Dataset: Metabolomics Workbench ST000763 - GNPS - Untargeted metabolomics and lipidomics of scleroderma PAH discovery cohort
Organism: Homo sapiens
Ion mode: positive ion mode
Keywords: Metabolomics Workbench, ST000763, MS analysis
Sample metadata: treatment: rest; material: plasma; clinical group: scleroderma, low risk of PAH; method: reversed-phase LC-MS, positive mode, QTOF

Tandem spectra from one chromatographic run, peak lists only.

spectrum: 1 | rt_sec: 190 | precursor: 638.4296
m/e	norm. int.
638.4267	999
621.3090	126
620.3041	9
603.5066	9
603.4754	24
602.4270	6
593.3506	22
582.2418	75
567.4790	6
526.1936	6
475.3021	8
419.2349	17
363.1691	28
294.2171	17
184.0769	15
59.0635	170
$$$$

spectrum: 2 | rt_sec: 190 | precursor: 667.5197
m/e	norm. int.
667.5176	999
632.4912	8
607.4976	196
383.2516	39
327.2230	6
323.2245	215
309.2099	187
$$$$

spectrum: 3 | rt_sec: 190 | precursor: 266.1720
m/e	norm. int.
266.1736	999
249.1718	107
224.1733	40
224.1543	20
224.1363	61
224.1168	40
224.1004	69
207.1513	39
182.0924	59
181.1243	27
166.0981	17
155.0803	17
141.1376	32
140.0529	8
139.0850	32
139.0617	16
139.0475	8
123.0561	41
123.0164	11
115.1087	14
115.0762	22
113.0330	29
112.0874	21
99.0514	27
84.0793	25
$$$$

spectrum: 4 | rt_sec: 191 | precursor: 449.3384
m/e	norm. int.
449.3387	959
432.3462	81
417.3266	14
417.1515	28
414.3520	41
414.3146	21
407.2590	95
393.0496	33
389.2660	330
367.2814	999
356.0671	25
350.2016	19
348.1919	19
330.2015	24
329.2417	37
315.2276	63
275.1636	22
243.0243	16
243.0140	20
164.9707	39
105.9545	10
104.9917	118
104.0704	21
59.0629	518
$$$$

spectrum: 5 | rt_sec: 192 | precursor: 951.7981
m/e	norm. int.
951.7886	275
891.8063	11
891.7661	48
667.5150	999
607.4991	98
607.4228	12
605.3749	15
383.2432	21
323.2271	39
309.2099	41
$$$$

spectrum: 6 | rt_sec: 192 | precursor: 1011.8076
m/e	norm. int.
1011.8038	978
951.8161	32
951.6870	74
951.6367	68
951.6042	25
727.5443	52
727.5199	62
727.4526	28
727.3840	39
667.5182	999
665.3837	15
653.5016	18
635.4944	19
383.2423	25
323.2354	12
309.2089	42
$$$$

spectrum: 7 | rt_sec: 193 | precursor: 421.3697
m/e	norm. int.
421.3652	999
404.1649	6
403.3578	24
403.3256	6
380.2351	15
379.2358	6
339.2020	35
338.2199	13
338.1971	7
338.1432	5
336.2220	6
326.0407	15
325.0453	5
321.1438	15
320.2006	7
314.0048	12
254.1517	5
169.0259	405
143.1564	10
113.0005	97
84.0820	6
59.0627	7
$$$$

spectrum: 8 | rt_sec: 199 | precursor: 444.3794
m/e	norm. int.
444.3825	999
427.3786	51
427.3474	54
427.3022	203
427.2341	60
426.3462	27
409.3792	55
409.3642	80
399.3460	35
399.2560	139
399.2351	58
395.3411	26
384.2646	43
381.3659	239
363.3645	188
324.2273	133
323.2425	32
315.1801	119
310.2120	77
233.1866	47
227.1940	40
199.0730	25
185.1115	32
147.0767	27
133.0871	34
121.0624	55
102.1295	35
59.0625	217
$$$$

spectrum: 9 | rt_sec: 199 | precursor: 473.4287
m/e	norm. int.
415.2675	35
414.2721	56
413.2655	999
390.2208	25
361.1366	11
353.2437	29
302.1495	10
301.1423	30
102.1363	10
88.1134	92
59.0623	50
$$$$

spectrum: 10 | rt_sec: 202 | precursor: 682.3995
m/e	norm. int.
665.3372	83
637.3392	999
581.2758	155
525.2120	28
353.1879	76
59.0633	58
$$$$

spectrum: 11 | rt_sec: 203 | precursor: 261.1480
m/e	norm. int.
219.1314	131
201.0628	168
200.0556	125
178.0543	158
160.0374	398
160.0007	112
159.9650	37
159.0335	258
158.9964	455
141.0064	323
140.0040	262
99.9790	437
98.9900	132
98.9759	999
95.0886	58
74.1005	102
54.9858	44
$$$$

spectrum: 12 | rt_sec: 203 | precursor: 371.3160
m/e	norm. int.
371.3118	896
354.3437	40
354.2945	20
310.3195	56
284.1936	27
284.1527	18
259.1918	233
241.1771	306
224.1354	64
208.1725	61
147.0653	293
131.0735	12
129.0541	999
111.0435	373
101.0606	216
88.1240	30
88.1139	223
83.0537	48
59.0627	213
57.0714	72
$$$$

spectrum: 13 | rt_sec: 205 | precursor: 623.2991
m/e	norm. int.
623.3032	999
563.2461	28
563.2191	53
233.0894	23
88.1184	8
59.0726	15
59.0625	105
$$$$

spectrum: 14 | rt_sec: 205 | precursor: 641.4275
m/e	norm. int.
624.4546	28
624.4052	90
583.4171	27
582.3896	204
521.1519	35
458.3965	131
413.2661	73
361.2341	58
219.1736	999
203.1458	16
59.0641	15
$$$$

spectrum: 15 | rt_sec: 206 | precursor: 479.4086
m/e	norm. int.
89.1159	238
88.1130	999
88.0760	14
$$$$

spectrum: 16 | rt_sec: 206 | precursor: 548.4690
m/e	norm. int.
548.4631	144
531.4402	121
531.2709	999
513.4307	17
495.4211	14
411.1784	51
397.1991	84
307.1154	37
279.2280	42
263.1256	76
251.2013	44
243.0986	17
235.1469	15
135.0803	13
133.0645	47
119.0850	226
$$$$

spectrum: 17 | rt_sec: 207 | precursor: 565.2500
m/e	norm. int.
565.2484	999
509.1796	334
505.3084	14
505.0198	14
479.1805	7
476.8907	7
453.1291	145
443.2903	26
356.9305	23
279.1171	110
239.0394	10
223.0487	104
215.1420	39
197.1285	17
159.0729	7
88.1151	6
59.0649	10
$$$$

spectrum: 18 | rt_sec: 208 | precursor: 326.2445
m/e	norm. int.
326.2475	999
309.2863	98
309.2664	143
309.2282	411
309.1597	84
291.2296	81
284.2055	80
284.1463	53
267.1403	198
243.0852	49
242.1091	49
239.1582	61
239.1399	70
225.1531	48
225.1168	62
209.1808	92
208.1756	72
197.1309	56
197.0953	45
196.1097	44
182.0569	43
181.1002	96
181.0100	53
155.0796	52
127.0836	136
88.1133	998
84.0833	75
59.0592	41
$$$$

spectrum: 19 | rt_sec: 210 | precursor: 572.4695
m/e	norm. int.
555.4376	999
554.4611	23
554.4265	27
537.4362	298
537.4023	35
519.4843	30
519.4650	45
519.4263	96
501.4523	21
463.4143	147
459.3610	24
445.4046	151
445.3796	20
417.3056	31
414.2690	92
413.2671	66
375.3198	29
371.2931	24
279.2340	20
277.2148	73
185.1552	39
182.1658	75
182.0851	38
173.1344	31
159.1075	19
131.0836	19
119.0874	18
88.1124	71
$$$$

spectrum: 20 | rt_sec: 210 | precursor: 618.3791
m/e	norm. int.
618.3760	999
601.4235	6
577.1924	22
559.1718	45
558.4546	6
545.1729	13
500.1352	6
498.1990	6
471.1743	5
441.3120	11
411.1777	5
88.1133	220
88.0747	12
$$$$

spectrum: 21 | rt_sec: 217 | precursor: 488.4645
m/e	norm. int.
471.3338	711
453.3690	193
453.3599	321
430.2531	125
406.3581	61
405.2506	243
389.2213	178
359.2075	800
177.1136	40
133.0852	261
133.0628	139
98.0766	269
97.0801	89
89.1125	85
88.1116	999
59.0624	70
$$$$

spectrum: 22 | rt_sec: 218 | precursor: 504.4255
m/e	norm. int.
504.4200	892
487.3516	28
487.2911	103
487.2488	56
469.3564	406
462.2754	55
446.3720	785
445.2018	40
428.3657	999
421.2687	65
421.2299	26
421.2196	43
403.2415	26
391.2952	105
337.2217	82
327.3187	34
327.2859	115
324.2312	164
279.9830	32
261.9633	31
187.1480	113
165.0959	54
149.0230	93
133.0653	104
121.0654	28
119.0842	58
88.1117	135
59.0614	36
$$$$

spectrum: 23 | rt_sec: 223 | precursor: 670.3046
m/e	norm. int.
670.2969	60
653.4136	47
653.3575	200
653.2848	999
635.5167	37
634.3815	33
634.2791	11
623.3005	11
617.1966	16
610.2699	16
608.2110	16
597.2941	26
597.2166	236
541.1479	113
515.4968	19
485.1077	40
447.1676	44
414.2634	13
329.0845	34
279.0864	11
146.9824	13
$$$$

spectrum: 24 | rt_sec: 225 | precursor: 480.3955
m/e	norm. int.
480.3946	999
463.4130	36
463.3813	29
463.1299	9
462.3895	24
462.3678	11
445.3649	99
427.3673	7
427.3496	36
420.3717	19
417.3687	34
414.2756	8
403.3453	36
377.3061	8
372.9677	8
281.0420	14
223.0645	14
195.1079	9
167.0678	25
149.0285	8
90.1221	34
90.0872	10
89.1165	283
88.1130	699
$$$$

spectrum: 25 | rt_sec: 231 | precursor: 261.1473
m/e	norm. int.
220.1011	139
219.1178	50
201.1035	76
201.0680	48
201.0320	85
200.0586	60
191.0915	47
178.0582	45
177.0356	82
174.1089	56
160.0354	340
160.0056	94
159.9955	102
159.9810	86
159.0378	215
159.0279	46
158.9969	258
158.0206	43
149.0241	52
141.0411	53
141.0090	268
140.0040	197
138.9997	40
99.9793	239
99.0157	68
98.9756	999
83.0010	43
54.9898	40
$$$$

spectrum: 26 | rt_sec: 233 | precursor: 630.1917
m/e	norm. int.
630.1900	999
613.1679	82
595.1587	77
447.1381	43
447.1173	236
445.1234	138
431.0862	111
430.0990	40
373.0989	831
372.1020	332
371.0996	468
357.0677	725
356.0685	290
355.0684	408
343.0125	140
341.0184	86
297.0841	57
283.0472	131
282.0483	82
281.0535	136
268.9962	135
268.0014	68
266.9972	112
241.0760	44
225.0636	101
224.0642	52
223.0640	229
207.0330	52
$$$$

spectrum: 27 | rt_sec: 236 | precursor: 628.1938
m/e	norm. int.
628.1956	758
611.2949	42
611.1843	23
611.1622	37
593.4841	12
593.1539	59
577.1096	14
517.2767	23
445.8948	12
445.1213	295
429.0876	130
415.0450	13
389.1180	22
371.1019	956
355.0703	999
341.0182	192
324.9870	14
297.0817	77
281.0525	193
266.9996	169
265.0218	19
241.0743	25
223.0638	239
221.0825	15
207.0321	71
149.0438	20
147.0636	13
73.0477	19
$$$$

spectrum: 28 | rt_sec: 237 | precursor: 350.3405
m/e	norm. int.
350.3413	999
333.3044	12
333.0146	9
332.9990	18
309.1903	12
267.1711	13
267.1529	26
267.1399	24
263.1342	8
249.1619	8
225.1074	15
224.1341	15
221.1396	7
208.1494	24
207.1514	17
207.1250	10
168.0142	9
165.1011	9
154.1244	8
113.0630	12
112.0829	15
112.0738	16
102.1310	12
98.9867	7
98.9785	9
88.1132	21
86.0973	16
84.0826	26
$$$$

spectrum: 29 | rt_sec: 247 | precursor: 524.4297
m/e	norm. int.
506.3505	32
489.4397	44
479.3730	999
471.4267	57
465.2845	18
461.3609	125
419.3529	316
393.2978	17
391.3153	53
321.2470	40
321.2282	33
307.2388	30
307.2185	17
303.2390	15
265.1795	37
251.1682	31
223.1393	17
209.1114	26
184.0733	81
179.1084	51
177.0909	30
165.0924	43
153.0534	63
116.1075	43
104.1060	17
89.0586	15
88.1116	20
71.0873	17
$$$$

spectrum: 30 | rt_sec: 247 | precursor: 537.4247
m/e	norm. int.
537.4250	999
479.3775	8
450.2450	16
419.3538	8
361.0963	11
175.0321	5
88.1133	5
59.0633	168
$$$$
